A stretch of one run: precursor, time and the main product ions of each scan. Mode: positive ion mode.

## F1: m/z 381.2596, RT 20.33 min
91.0551 -- 36
95.0814 -- 35
185.1360 -- 46
190.1142 -- 34
242.1449 -- 33
248.0761 -- 37
308.1291 -- 45
335.2299 -- 33
363.2932 -- 35
381.2590 -- 999

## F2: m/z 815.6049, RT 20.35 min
337.2515 -- 67
369.2768 -- 799
370.2802 -- 474
371.2804 -- 74
387.2882 -- 999
388.2907 -- 638
389.2942 -- 98
405.2965 -- 197
406.3019 -- 150
423.3075 -- 57

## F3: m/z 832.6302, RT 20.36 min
369.2775 -- 941
370.2805 -- 604
387.2893 -- 521
388.2895 -- 332
405.2978 -- 154
406.3011 -- 119
423.3061 -- 134
440.3352 -- 999
441.3389 -- 747
442.3428 -- 153

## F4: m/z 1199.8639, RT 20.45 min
357.2761 -- 53
415.2808 -- 999
416.2843 -- 268
417.2850 -- 45
433.2903 -- 52
456.3066 -- 86
457.3089 -- 30
807.5699 -- 654
808.5756 -- 346
809.5773 -- 92

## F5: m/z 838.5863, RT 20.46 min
373.1785 -- 39
415.2849 -- 43
416.2632 -- 43
417.2599 -- 41
418.3061 -- 45
431.3240 -- 54
445.2905 -- 791
446.2930 -- 999
447.2940 -- 537
448.3023 -- 86

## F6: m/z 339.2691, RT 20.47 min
91.0432 -- 199
95.0797 -- 371
139.0985 -- 181
265.2011 -- 261
293.2584 -- 265
311.1461 -- 190
321.2532 -- 760
322.2236 -- 230
337.2221 -- 380
339.2651 -- 999

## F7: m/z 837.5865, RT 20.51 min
363.2470 -- 72
383.3214 -- 24
416.2945 -- 42
417.2775 -- 23
445.2905 -- 999
446.2947 -- 725
447.2896 -- 70
448.1689 -- 29
452.2209 -- 25
837.5928 -- 53

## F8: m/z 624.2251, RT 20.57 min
173.0596 -- 999
174.0650 -- 292
201.0622 -- 292
297.0643 -- 608
357.2826 -- 401
424.1738 -- 526
564.1922 -- 361
583.1554 -- 368
606.2265 -- 292
608.2474 -- 302

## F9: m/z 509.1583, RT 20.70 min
173.0619 -- 980
201.0567 -- 291
289.0825 -- 927
290.0880 -- 292
291.0995 -- 996
292.1117 -- 250
309.1087 -- 844
310.1227 -- 195
491.1429 -- 999
492.1501 -- 296

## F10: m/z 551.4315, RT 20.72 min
275.1737 -- 576
279.0576 -- 845
413.2634 -- 799
415.2761 -- 638
444.1718 -- 822
491.1274 -- 715
509.1528 -- 938
519.1673 -- 530
549.1360 -- 999
549.3957 -- 569

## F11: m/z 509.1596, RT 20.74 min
173.0619 -- 999
174.0659 -- 108
201.0546 -- 163
289.0860 -- 283
290.0891 -- 151
291.0989 -- 461
309.1102 -- 262
414.2995 -- 240
491.1445 -- 344
492.1567 -- 113

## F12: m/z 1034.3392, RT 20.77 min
201.0556 -- 57
291.1035 -- 31
309.1065 -- 68
491.1277 -- 43
509.1557 -- 999
510.1600 -- 518
511.1594 -- 117
531.1351 -- 509
532.1243 -- 36
547.1303 -- 25

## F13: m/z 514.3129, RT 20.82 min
318.2039 -- 53
339.2587 -- 57
353.1902 -- 50
417.2989 -- 71
454.3010 -- 118
495.1920 -- 45
497.1836 -- 46
512.1816 -- 67
512.2996 -- 51
514.3177 -- 999

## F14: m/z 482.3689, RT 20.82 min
157.1141 -- 582
297.0808 -- 379
301.2143 -- 335
369.2818 -- 639
387.2790 -- 449
465.3358 -- 999
466.1248 -- 341
466.3319 -- 538
480.3564 -- 341
482.3663 -- 500

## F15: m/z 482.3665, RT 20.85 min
97.0587 -- 340
115.0673 -- 322
117.0857 -- 331
157.1161 -- 403
280.1746 -- 484
281.1719 -- 408
428.3091 -- 350
445.3169 -- 363
465.3395 -- 999
466.3302 -- 533

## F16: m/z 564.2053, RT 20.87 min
173.0589 -- 402
201.0608 -- 93
337.2514 -- 240
486.1727 -- 99
504.1764 -- 557
505.1823 -- 161
512.3181 -- 99
546.1901 -- 999
547.1987 -- 285
548.1860 -- 120

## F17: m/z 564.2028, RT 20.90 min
173.0595 -- 999
174.0627 -- 84
201.0577 -- 361
346.1475 -- 88
486.1666 -- 170
504.1726 -- 554
505.1858 -- 240
546.1873 -- 890
547.1915 -- 396
548.1818 -- 137

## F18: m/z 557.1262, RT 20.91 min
126.0891 -- 54
285.0739 -- 134
287.0360 -- 57
315.0327 -- 999
316.0339 -- 122
317.0302 -- 137
485.3044 -- 51
525.3843 -- 52
554.2219 -- 57
555.3264 -- 51

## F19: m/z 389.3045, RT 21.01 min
105.0706 -- 593
107.0811 -- 428
109.0937 -- 450
111.0825 -- 459
352.3044 -- 379
369.3009 -- 999
370.3307 -- 428
371.2932 -- 558
372.2828 -- 584
389.3014 -- 357

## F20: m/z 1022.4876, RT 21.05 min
285.0753 -- 353
297.0765 -- 296
298.0793 -- 114
389.2976 -- 54
447.3073 -- 610
563.1318 -- 53
581.1448 -- 999
582.1448 -- 380
583.1480 -- 109
603.1251 -- 46

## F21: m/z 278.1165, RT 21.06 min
102.0471 -- 422
103.0527 -- 981
104.0556 -- 449
105.0673 -- 999
118.0612 -- 339
128.0574 -- 403
130.0623 -- 431
131.0679 -- 458
139.0377 -- 513
174.0521 -- 752

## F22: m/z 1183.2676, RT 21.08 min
285.0756 -- 403
297.0761 -- 459
298.0779 -- 133
307.0579 -- 363
581.1442 -- 999
582.1469 -- 611
583.1458 -- 170
603.1254 -- 801
604.1291 -- 326
1162.2842 -- 141

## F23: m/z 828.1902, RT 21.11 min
130.0370 -- 97
285.0786 -- 240
286.0706 -- 326
297.0775 -- 446
298.0797 -- 150
581.1422 -- 820
582.1469 -- 999
583.1422 -- 164
603.1151 -- 150
604.1207 -- 124

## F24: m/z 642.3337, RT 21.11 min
132.0977 -- 225
297.0712 -- 189
300.1943 -- 999
301.2003 -- 299
348.0992 -- 293
366.1122 -- 164
394.1093 -- 354
413.2726 -- 251
431.1283 -- 315
459.1339 -- 300

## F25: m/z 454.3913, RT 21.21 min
105.0681 -- 141
109.1047 -- 94
309.2496 -- 119
365.3226 -- 938
366.3184 -- 299
383.3281 -- 999
384.3273 -- 78
391.2490 -- 85
401.3421 -- 216
419.2671 -- 91

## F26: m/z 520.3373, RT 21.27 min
104.1120 -- 501
124.9936 -- 198
270.0739 -- 999
288.0829 -- 854
300.0789 -- 203
330.1252 -- 316
404.1360 -- 372
470.3331 -- 250
479.3160 -- 166
502.3284 -- 258

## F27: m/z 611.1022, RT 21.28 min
307.2697 -- 132
345.0462 -- 83
481.0760 -- 323
508.0815 -- 89
523.0856 -- 113
551.0813 -- 999
552.0791 -- 334
558.3801 -- 112
591.3567 -- 85
609.4118 -- 176

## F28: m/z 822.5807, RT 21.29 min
290.1246 -- 219
349.2575 -- 214
409.2203 -- 317
411.3207 -- 227
440.0229 -- 210
454.1577 -- 206
485.3313 -- 266
574.1661 -- 206
806.5921 -- 274
822.5724 -- 999

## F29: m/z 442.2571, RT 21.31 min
131.0801 -- 487
145.0932 -- 444
275.1955 -- 922
289.2072 -- 478
297.0765 -- 470
317.2073 -- 999
369.2862 -- 623
382.2434 -- 452
407.1756 -- 777
425.2661 -- 580

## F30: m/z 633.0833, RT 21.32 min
285.0714 -- 366
297.0710 -- 370
298.0647 -- 281
298.7132 -- 272
369.2413 -- 285
483.0724 -- 294
497.1165 -- 424
585.3794 -- 303
601.1943 -- 290
633.0871 -- 999

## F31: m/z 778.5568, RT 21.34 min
133.0862 -- 63
292.2310 -- 63
353.2196 -- 105
451.1187 -- 74
456.4353 -- 59
635.3875 -- 64
652.1754 -- 60
761.5133 -- 357
762.5183 -- 85
778.5461 -- 999

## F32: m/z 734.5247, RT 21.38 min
327.1829 -- 39
441.2605 -- 35
465.3444 -- 34
529.2938 -- 36
673.4767 -- 43
717.5021 -- 270
718.4894 -- 83
732.3214 -- 57
732.5469 -- 112
734.5251 -- 999

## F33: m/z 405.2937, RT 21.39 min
269.1517 -- 36
270.0395 -- 47
275.2457 -- 34
299.1644 -- 40
303.2344 -- 45
304.2238 -- 48
335.2578 -- 61
343.3533 -- 37
367.3411 -- 36
405.2928 -- 999

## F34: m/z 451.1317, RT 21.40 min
281.2187 -- 118
285.0740 -- 999
286.0803 -- 210
297.0769 -- 845
298.0652 -- 184
379.2937 -- 370
380.2993 -- 147
397.3015 -- 143
433.1296 -- 288
451.1382 -- 156

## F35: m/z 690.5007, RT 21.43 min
133.0885 -- 57
357.2058 -- 452
358.2022 -- 158
551.5127 -- 88
552.4970 -- 44
661.1494 -- 49
673.4662 -- 428
674.4882 -- 144
675.4753 -- 55
690.4999 -- 999

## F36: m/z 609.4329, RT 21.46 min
144.0850 -- 257
279.0598 -- 272
307.2650 -- 681
324.2458 -- 348
379.1802 -- 363
481.0648 -- 428
551.0678 -- 999
552.0901 -- 299
564.1359 -- 269
607.4121 -- 333

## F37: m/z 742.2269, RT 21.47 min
317.2123 -- 497
335.2238 -- 510
336.2374 -- 280
371.1255 -- 254
407.1180 -- 264
407.2739 -- 314
625.1722 -- 999
626.1638 -- 806
724.2211 -- 391
740.4368 -- 264

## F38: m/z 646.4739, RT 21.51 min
133.0846 -- 73
309.2031 -- 34
316.1114 -- 40
357.2011 -- 34
441.2630 -- 37
503.3102 -- 60
629.4427 -- 675
630.4524 -- 253
631.4377 -- 63
646.4673 -- 999

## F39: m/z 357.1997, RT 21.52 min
130.0401 -- 329
281.0759 -- 309
295.2079 -- 322
297.2043 -- 526
303.2050 -- 315
333.0654 -- 296
339.1967 -- 677
341.1996 -- 296
355.0759 -- 296
355.2784 -- 999

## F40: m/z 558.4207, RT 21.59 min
309.1904 -- 79
327.1900 -- 44
371.2133 -- 43
415.2595 -- 203
453.3301 -- 43
505.3335 -- 56
541.3914 -- 999
542.4039 -- 203
543.3911 -- 56
558.4186 -- 596

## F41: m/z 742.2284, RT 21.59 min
279.0750 -- 67
285.0746 -- 139
297.0766 -- 327
329.0993 -- 149
428.1386 -- 68
581.1412 -- 294
582.1532 -- 62
613.1686 -- 999
614.1707 -- 316
615.1769 -- 179

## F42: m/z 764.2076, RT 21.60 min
265.0471 -- 73
307.0530 -- 339
308.0652 -- 104
319.0535 -- 227
468.1358 -- 124
603.1245 -- 85
761.5711 -- 183
762.2254 -- 108
762.5569 -- 127
764.2086 -- 999

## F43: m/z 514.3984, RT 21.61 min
109.0989 -- 151
117.0896 -- 205
133.0852 -- 330
321.1485 -- 186
327.2196 -- 303
371.2219 -- 263
453.1663 -- 582
454.1753 -- 173
497.3756 -- 999
498.3770 -- 284

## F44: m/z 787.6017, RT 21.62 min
125.0022 -- 67
184.0654 -- 110
340.1375 -- 40
341.0380 -- 40
364.2026 -- 37
454.4511 -- 43
543.1622 -- 38
597.1349 -- 36
613.1749 -- 53
787.6060 -- 999

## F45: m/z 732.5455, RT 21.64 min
117.0870 -- 111
291.2135 -- 179
297.0678 -- 48
307.2582 -- 126
357.2083 -- 49
465.3554 -- 59
715.5193 -- 233
716.5128 -- 99
730.5291 -- 89
732.5470 -- 999

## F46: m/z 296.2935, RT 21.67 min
105.0630 -- 733
117.9523 -- 383
119.9559 -- 283
121.0853 -- 358
143.0798 -- 400
259.2057 -- 308
277.2066 -- 999
279.0628 -- 666
281.0592 -- 491
296.2932 -- 708

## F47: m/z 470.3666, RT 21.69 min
133.0918 -- 197
281.0335 -- 202
283.1657 -- 124
327.2016 -- 548
328.2070 -- 99
353.1379 -- 372
361.2755 -- 83
409.3178 -- 100
453.3320 -- 999
454.3427 -- 481

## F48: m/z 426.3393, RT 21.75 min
133.0862 -- 273
273.1724 -- 84
283.1811 -- 403
292.0474 -- 88
355.2495 -- 169
409.3117 -- 999
410.2006 -- 97
410.3164 -- 265
411.3735 -- 128
424.2833 -- 97

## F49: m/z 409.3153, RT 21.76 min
252.0437 -- 796
259.1013 -- 962
265.1765 -- 851
296.0950 -- 777
322.1099 -- 870
326.7769 -- 833
327.2603 -- 907
333.9660 -- 888
339.2627 -- 999
347.1597 -- 814

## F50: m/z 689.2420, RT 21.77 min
173.0548 -- 538
279.0678 -- 529
285.0807 -- 372
307.2607 -- 610
398.1334 -- 357
404.1029 -- 392
471.1770 -- 324
489.2051 -- 981
490.2163 -- 369
671.2365 -- 999

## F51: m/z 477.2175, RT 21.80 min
285.1165 -- 42
371.2534 -- 60
405.1251 -- 111
406.1308 -- 58
421.1569 -- 73
423.2854 -- 42
433.1580 -- 70
437.1194 -- 55
475.2780 -- 80
477.2155 -- 999

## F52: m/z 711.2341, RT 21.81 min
297.0778 -- 75
307.2556 -- 187
308.2661 -- 96
414.0887 -- 94
426.0884 -- 85
529.3674 -- 74
537.5013 -- 74
554.1321 -- 93
709.3737 -- 94
711.2266 -- 999

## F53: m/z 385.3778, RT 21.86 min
109.1088 -- 31
297.2789 -- 20
323.2644 -- 23
324.3237 -- 999
325.3264 -- 317
383.3210 -- 30
385.3767 -- 176

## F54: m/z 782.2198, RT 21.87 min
125.0010 -- 655
184.0731 -- 643
308.2174 -- 678
317.2505 -- 551
357.1360 -- 574
396.1641 -- 815
531.1246 -- 678
750.2123 -- 999
764.2573 -- 620
767.1798 -- 884

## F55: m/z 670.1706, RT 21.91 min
285.0813 -- 114
313.0704 -- 133
328.0910 -- 238
331.2736 -- 128
356.0822 -- 323
398.0958 -- 147
452.1071 -- 292
536.2109 -- 116
653.1906 -- 131
670.1724 -- 999

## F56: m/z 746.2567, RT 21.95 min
345.1311 -- 33
370.1380 -- 26
386.1351 -- 29
528.1901 -- 53
530.1752 -- 86
531.1774 -- 27
546.1990 -- 53
547.2278 -- 28
744.2516 -- 42
746.2557 -- 999

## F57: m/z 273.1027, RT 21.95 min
105.0282 -- 56
111.0390 -- 24
139.0531 -- 29
140.0543 -- 103
141.0528 -- 42
166.0452 -- 31
167.0749 -- 39
185.0759 -- 24
239.0069 -- 24
273.1003 -- 999

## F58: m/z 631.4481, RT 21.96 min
115.0547 -- 417
133.0881 -- 506
267.2655 -- 506
269.7041 -- 386
315.1925 -- 986
353.2414 -- 405
373.0850 -- 386
397.2418 -- 443
411.3223 -- 999
412.3109 -- 569

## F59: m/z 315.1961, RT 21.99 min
105.0662 -- 274
107.1114 -- 57
117.0687 -- 165
145.0921 -- 65
147.0827 -- 67
157.0924 -- 62
269.1951 -- 81
297.0990 -- 66
297.1964 -- 68
315.1996 -- 999

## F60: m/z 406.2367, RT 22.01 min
105.0664 -- 40
107.0748 -- 105
270.0688 -- 38
271.0562 -- 38
288.0946 -- 48
289.1077 -- 87
307.1129 -- 47
369.2477 -- 43
404.1146 -- 38
406.2359 -- 999

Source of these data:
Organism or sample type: Bacteria (unidentified marine isolate)
Acquired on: micrOTOF-Q II
Extract: ethyl acetate
Insecticidal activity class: B
Method: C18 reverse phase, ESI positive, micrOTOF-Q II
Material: bacterial culture extract
Medium: A1 liquid medium
Title: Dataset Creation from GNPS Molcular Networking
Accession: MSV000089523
